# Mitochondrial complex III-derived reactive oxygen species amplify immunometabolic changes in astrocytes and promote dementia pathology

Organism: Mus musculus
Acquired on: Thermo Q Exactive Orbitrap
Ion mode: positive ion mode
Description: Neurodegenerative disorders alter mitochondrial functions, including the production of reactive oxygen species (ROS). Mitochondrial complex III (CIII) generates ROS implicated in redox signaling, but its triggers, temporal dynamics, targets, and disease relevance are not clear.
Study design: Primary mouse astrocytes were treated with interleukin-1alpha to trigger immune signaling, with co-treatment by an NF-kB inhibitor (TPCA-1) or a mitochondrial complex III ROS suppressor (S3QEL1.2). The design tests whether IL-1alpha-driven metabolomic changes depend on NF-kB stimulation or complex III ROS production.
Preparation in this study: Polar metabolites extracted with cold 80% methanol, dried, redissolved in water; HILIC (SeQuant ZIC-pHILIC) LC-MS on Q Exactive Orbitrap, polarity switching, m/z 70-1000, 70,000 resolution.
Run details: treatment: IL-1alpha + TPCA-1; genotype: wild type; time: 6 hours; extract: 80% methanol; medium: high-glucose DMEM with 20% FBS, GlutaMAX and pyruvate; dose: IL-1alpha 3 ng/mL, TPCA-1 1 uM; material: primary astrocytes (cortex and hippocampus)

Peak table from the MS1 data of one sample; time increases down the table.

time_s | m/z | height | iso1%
869 | 703.899 | 3.7e4 | -
869 | 453.863 | 3.6e4 | -
871 | 142.938 | 3.1e5 | -
871 | 379.895 | 4.4e4 | -
871 | 158.912 | 4.2e4 | -
871 | 202.997 | 3.6e4 | -
872 | 183.965 | 2.2e5 | -
872 | 374.941 | 8.9e4 | -
872 | 257.932 | 8.4e4 | -
872 | 431.890 | 7.4e4 | -
872 | 176.961 | 3.4e4 | -
872 | 224.991 | 3.4e4 | -
873 | 239.139 | 2.3e5 | -
873 | 262.887 | 1.2e5 | -
873 | 357.923 | 9.4e4 | -
873 | 253.046 | 7.3e4 | -
873 | 436.845 | 5.6e4 | -
873 | 181.014 | 3.5e4 | -
874 | 195.036 | 9.1e4 | -
874 | 278.909 | 7.2e4 | -
874 | 156.113 | 6.7e4 | -
877 | 414.873 | 5.4e4 | -
877 | 164.920 | 3.8e4 | -
878 | 155.079 | 8.6e4 | -
878 | 379.906 | 4.1e4 | -
879 | 546.987 | 2.3e5 | 21
879 | 247.093 | 1.2e5 | -
879 | 527.940 | 5.8e4 | -
879 | 262.897 | 3.5e4 | -
879 | 436.856 | 3.2e4 | -
881 | 505.960 | 4.2e5 | -
881 | 603.937 | 2.0e5 | 21
881 | 522.987 | 1.5e5 | 20
881 | 701.913 | 1.0e5 | -
881 | 507.960 | 7.7e4 | -
881 | 723.893 | 6.9e4 | -
881 | 625.919 | 5.8e4 | -
883 | 115.086 | 4.0e5 | -
883 | 505.974 | 9.9e4 | -
885 | 264.053 | 5.2e4 | -
886 | 189.134 | 7.1e4 | -
887 | 310.008 | 5.2e4 | -
887 | 697.986 | 3.3e4 | -
888 | 354.006 | 2.3e5 | 19
888 | 275.024 | 2.1e5 | 15
888 | 410.957 | 1.3e5 | 19
888 | 251.160 | 1.1e5 | -
888 | 274.040 | 4.3e4 | -
890 | 297.056 | 3.6e5 | 18
890 | 132.077 | 2.9e5 | -
890 | 357.933 | 1.6e5 | -
890 | 414.883 | 1.3e5 | 12
890 | 256.030 | 9.4e4 | -
890 | 230.990 | 4.0e4 | -
890 | 334.962 | 3.9e4 | -
890 | 322.992 | 3.8e4 | -
890 | 530.917 | 3.7e4 | -
890 | 312.980 | 3.1e4 | -
891 | 236.998 | 1.9e5 | -
891 | 432.939 | 1.0e5 | -
891 | 297.006 | 7.5e4 | -
891 | 203.150 | 3.3e4 | -
891 | 407.030 | 3.3e4 | -
891 | 259.113 | 3.1e4 | -
892 | 508.934 | 4.5e4 | -
894 | 163.107 | 5.9e4 | -
894 | 375.988 | 4.7e4 | -
895 | 436.866 | 7.2e4 | -
895 | 779.609 | 5.0e4 | -
895 | 456.839 | 3.2e4 | -
896 | 222.055 | 3.8e4 | -
899 | 161.121 | 5.6e4 | -
900 | 181.028 | 7.6e4 | -
901 | 714.725 | 5.0e4 | -
901 | 857.469 | 3.1e4 | -
903 | 458.847 | 7.1e4 | -
903 | 306.075 | 3.9e4 | -
904 | 183.110 | 2.6e5 | 8
904 | 379.915 | 1.2e5 | -
904 | 380.857 | 7.1e4 | -
904 | 714.808 | 4.7e4 | -
904 | 779.336 | 3.3e4 | -
905 | 161.135 | 5.4e4 | -
905 | 496.832 | 3.2e4 | -
907 | 300.983 | 1.7e5 | -
907 | 340.062 | 7.1e4 | -
907 | 162.125 | 5.7e4 | -
907 | 161.123 | 5.2e4 | -
907 | 218.149 | 3.4e4 | -
908 | 300.891 | 6.5e4 | -
909 | 158.922 | 5.6e4 | -
909 | 714.558 | 4.0e4 | 92
912 | 424.101 | 1.9e5 | 17
912 | 240.924 | 1.1e5 | -
912 | 456.966 | 6.1e4 | -
912 | 779.517 | 4.2e4 | -
912 | 446.083 | 3.9e4 | -
912 | 355.944 | 3.1e4 | -
913 | 434.984 | 1.8e5 | -
913 | 262.906 | 1.5e5 | -
913 | 452.011 | 6.0e4 | -
913 | 247.003 | 3.6e4 | -
913 | 281.938 | 3.4e4 | -
913 | 284.959 | 3.3e4 | -
914 | 243.983 | 1.0e5 | -
914 | 460.835 | 4.1e4 | -
916 | 128.953 | 3.3e4 | -
917 | 183.974 | 1.3e5 | -
917 | 372.034 | 9.0e4 | -
918 | 322.965 | 6.3e4 | -
918 | 412.894 | 4.8e4 | -
918 | 228.064 | 3.2e4 | -
920 | 164.930 | 9.4e4 | -
920 | 206.027 | 6.5e4 | -
920 | 487.212 | 5.1e4 | -
920 | 220.925 | 4.2e4 | -
920 | 331.944 | 3.9e4 | -
920 | 266.966 | 3.4e4 | -
921 | 466.112 | 5.7e4 | -
924 | 258.110 | 2.2e5 | -
924 | 643.942 | 2.1e5 | 25
924 | 132.077 | 1.6e5 | -
924 | 545.964 | 1.1e5 | 29
924 | 741.919 | 9.0e4 | 24
924 | 763.902 | 6.9e4 | -
924 | 180.086 | 3.4e4 | -
925 | 563.976 | 2.8e5 | 26
925 | 586.993 | 1.3e5 | 32
925 | 562.993 | 1.1e5 | 14
925 | 581.003 | 7.5e4 | 26
925 | 347.142 | 5.4e4 | -
925 | 585.959 | 4.0e4 | -
926 | 545.980 | 1.1e5 | 16
926 | 665.924 | 6.0e4 | -
926 | 264.053 | 3.5e4 | -
927 | 326.163 | 3.8e4 | -
931 | 325.160 | 3.2e5 | -
931 | 118.082 | 5.7e4 | -
931 | 362.984 | 4.5e4 | -
933 | 341.003 | 1.7e5 | -
933 | 358.029 | 6.7e4 | -
934 | 670.102 | 7.2e4 | -
934 | 130.079 | 4.2e4 | -
934 | 790.047 | 4.2e4 | -
935 | 189.134 | 1.1e5 | -
935 | 163.107 | 4.8e4 | -
936 | 487.108 | 4.1e4 | -
936 | 464.999 | 4.1e4 | -
938 | 692.070 | 5.7e4 | -
938 | 174.123 | 4.6e4 | -
938 | 461.023 | 4.0e4 | -
939 | 130.080 | 8.4e4 | -
939 | 102.091 | 7.1e4 | -
939 | 158.165 | 5.2e4 | -
939 | 104.082 | 4.9e4 | -
939 | 109.076 | 3.6e4 | -
940 | 147.105 | 2.2e5 | -
940 | 157.080 | 4.9e4 | -
940 | 147.129 | 4.1e4 | -
940 | 225.090 | 3.2e4 | -
942 | 267.058 | 2.1e5 | -
942 | 387.030 | 1.5e5 | -
942 | 147.094 | 6.2e4 | -
942 | 414.166 | 5.4e4 | -
942 | 269.056 | 4.2e4 | -
942 | 136.112 | 3.6e4 | -
943 | 72.081 | 1.4e5 | -
943 | 130.081 | 1.2e5 | -
943 | 146.165 | 9.6e4 | -
943 | 231.100 | 5.3e4 | -
943 | 399.144 | 4.8e4 | -
943 | 512.142 | 4.5e4 | -
943 | 559.269 | 3.3e4 | -
944 | 132.076 | 3.3e5 | -
944 | 89.107 | 3.1e5 | -
944 | 104.107 | 1.8e5 | -
944 | 267.071 | 1.2e5 | -
944 | 873.251 | 7.6e4 | -
944 | 603.024 | 5.9e4 | -
944 | 413.176 | 4.1e4 | -
944 | 308.217 | 4.0e4 | -
944 | 238.180 | 3.1e4 | -
944 | 489.171 | 3.1e4 | -
944 | 149.059 | 3.1e4 | -
945 | 229.103 | 3.3e5 | -
945 | 727.145 | 3.2e5 | 27
945 | 413.164 | 2.3e5 | -
945 | 289.053 | 2.2e5 | -
945 | 315.187 | 1.9e5 | 19
945 | 749.128 | 1.1e5 | 29
945 | 511.154 | 7.5e4 | -
945 | 337.169 | 5.8e4 | -
945 | 74.023 | 5.5e4 | -
945 | 149.023 | 4.9e4 | -
945 | 345.048 | 3.8e4 | -
947 | 405.008 | 2.6e5 | 12
947 | 320.217 | 6.7e4 | -
947 | 131.083 | 5.8e4 | -
947 | 185.068 | 4.4e4 | -
947 | 315.199 | 3.9e4 | -
